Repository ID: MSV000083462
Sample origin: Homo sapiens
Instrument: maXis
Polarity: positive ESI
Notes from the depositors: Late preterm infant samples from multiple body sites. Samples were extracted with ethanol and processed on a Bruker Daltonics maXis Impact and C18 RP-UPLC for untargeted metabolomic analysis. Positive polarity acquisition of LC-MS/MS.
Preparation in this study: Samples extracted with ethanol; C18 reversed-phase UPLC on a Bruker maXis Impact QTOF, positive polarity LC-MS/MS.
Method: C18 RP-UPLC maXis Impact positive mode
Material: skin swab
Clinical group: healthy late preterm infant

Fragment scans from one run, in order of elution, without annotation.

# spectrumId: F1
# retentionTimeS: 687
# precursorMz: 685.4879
#ProductMz	relative abundance (%)
467.309	100
447.298	96
389.249	93
438.289	86
505.337	85
409.269	81
621.419	77
563.383	75
679.465	73
496.338	65
409.770	62
380.249	60
351.228	48
467.808	46
117.091	44
186.126	42
525.348	38
496.833	35
438.790	35
554.368	35
371.242	34
175.135	33
497.341	33
468.315	31
506.345	30
203.093	29
564.381	26
680.469	26
233.178	25
583.392	20

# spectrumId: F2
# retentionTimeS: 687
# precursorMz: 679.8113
#ProductMz	relative abundance (%)
365.139	100
337.106	52
366.143	45
380.251	22
409.267	20
467.308	19
496.333	18
438.793	17
467.813	16
438.293	16
447.297	16
389.255	14
338.109	13
621.411	12
505.334	12
175.137	11
563.381	11
677.414	11
117.091	9
554.379	9
409.766	9
371.243	9
525.846	8
496.839	8
233.175	8
342.223	7
186.122	7
497.346	6
157.104	6
115.074	6
313.202	6
331.213	6
525.358	6
351.213	6
448.299	5
612.420	5

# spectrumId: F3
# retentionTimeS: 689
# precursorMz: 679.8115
#ProductMz	relative abundance (%)
365.139	100
337.107	48
366.142	15
438.290	15
496.333	15
447.296	13
409.266	13
467.309	12
380.251	11
409.771	11
389.255	10
563.381	9
505.339	8
117.092	8
438.794	8
525.355	8
677.408	7
496.831	7
331.214	7
525.850	7
621.422	7
351.231	7
175.131	6
467.815	6
371.238	6
448.303	6
186.125	6
338.111	6
408.267	5
313.201	5
380.751	5
554.371	4
233.177	4
367.142	4
351.728	4
342.224	4

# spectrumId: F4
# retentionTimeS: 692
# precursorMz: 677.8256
#ProductMz	relative abundance (%)
365.138	100
337.106	55
366.141	22
438.288	18
496.331	14
447.294	14
409.768	13
467.310	13
409.272	11
438.796	10
338.113	10
496.828	10
380.249	9
505.337	7
389.249	7
554.378	7
175.134	7
525.858	7
467.814	6
621.423	6
351.234	6
157.102	6
117.091	5
367.143	5
351.735	5
495.826	5
186.123	5
380.746	5
545.377	4
525.348	4
506.341	4
313.200	4
458.306	4
583.393	4
466.305	4
563.373	4

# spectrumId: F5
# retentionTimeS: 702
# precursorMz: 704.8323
#ProductMz	relative abundance (%)
365.134	100
679.462	24
438.291	24
467.310	22
496.332	20
380.246	19
496.837	18
447.293	17
409.774	16
621.425	15
505.328	15
389.252	14
429.286	13
175.137	13
563.380	11
525.352	11
380.750	11
409.266	11
117.091	10
525.854	10
351.228	9
467.813	9
438.790	9
371.243	9
273.186	8
583.390	8
622.430	8
439.306	8
495.324	8
331.209	7
366.145	7
603.410	7
554.377	7
115.075	6

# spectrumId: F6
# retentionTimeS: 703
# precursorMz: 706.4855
#ProductMz	relative abundance (%)
706.486	100
365.138	19
447.292	5
467.816	4
366.140	4
409.271	4
679.463	4
389.256	3
467.308	3
496.334	3
621.419	3
371.244	3
438.291	3
380.247	3
496.835	3
342.218	3
505.340	3
351.228	3
409.773	2
175.134	2
186.123	2
563.374	2
380.741	2
468.313	2
506.340	2
554.369	2
622.429	1
525.355	1
525.858	1
117.093	1
273.188	1
495.824	1
438.790	1

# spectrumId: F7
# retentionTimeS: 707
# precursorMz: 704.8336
#ProductMz	relative abundance (%)
365.141	100
621.417	40
496.330	34
389.251	32
409.266	30
380.249	29
438.289	28
467.312	26
563.381	25
679.461	23
438.794	21
447.294	21
496.835	21
467.823	20
351.228	19
525.352	19
400.267	18
505.339	18
175.135	17
331.209	17
117.089	16
554.371	16
525.856	16
215.147	14
233.182	14
497.336	14
371.241	13
99.080	12
409.772	12
157.105	12
366.139	12
186.126	12
380.750	12
583.399	11
680.480	11
603.412	11

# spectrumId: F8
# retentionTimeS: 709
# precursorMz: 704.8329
#ProductMz	relative abundance (%)
365.135	100
409.270	47
438.287	47
496.332	47
679.464	42
467.312	39
389.254	35
380.248	32
447.295	28
496.835	28
505.338	27
117.093	26
438.788	24
409.764	23
554.382	21
621.416	19
366.138	18
186.126	17
342.223	17
351.226	17
563.385	17
371.239	16
313.201	16
467.812	15
175.133	14
612.426	14
525.353	14
583.400	13
215.141	12
699.467	12
497.333	12
380.745	11
525.844	11
331.217	11

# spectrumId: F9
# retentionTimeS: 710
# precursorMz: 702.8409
#ProductMz	relative abundance (%)
365.139	100
467.307	64
525.353	59
438.287	59
496.334	54
438.791	54
447.294	52
389.253	51
409.271	49
467.814	48
563.376	47
679.458	42
505.343	41
409.768	36
621.419	34
496.831	30
525.845	29
351.226	28
554.367	28
380.245	27
117.090	25
583.392	24
554.880	23
380.747	22
371.243	22
175.133	21
622.422	18
680.466	18
448.297	17
526.361	16
487.328	16
366.139	15
157.102	15
437.274	15
466.298	15
233.176	15

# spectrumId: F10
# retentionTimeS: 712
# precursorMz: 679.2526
#ProductMz	relative abundance (%)
365.136	100
337.105	53
366.140	30
677.415	14
338.111	12
339.118	5
243.097	4
365.067	3

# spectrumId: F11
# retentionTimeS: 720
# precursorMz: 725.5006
#ProductMz	relative abundance (%)
725.495	100
351.220	5
380.251	4
496.337	4
563.362	4
313.199	4

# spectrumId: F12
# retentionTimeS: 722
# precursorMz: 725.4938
#ProductMz	relative abundance (%)
725.494	100
389.252	8
525.345	6
447.283	4

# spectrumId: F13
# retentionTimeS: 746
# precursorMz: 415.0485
#ProductMz	relative abundance (%)
149.059	100
283.025	29
105.033	29
239.001	21
212.985	14
195.009	13
150.984	12
150.062	12
168.994	9
265.015	6
230.993	6
284.027	4
194.973	4
257.010	3
220.991	3
240.005	3
177.003	3
415.050	3
106.038	2
369.041	2
282.987	2
281.033	2
343.026	2
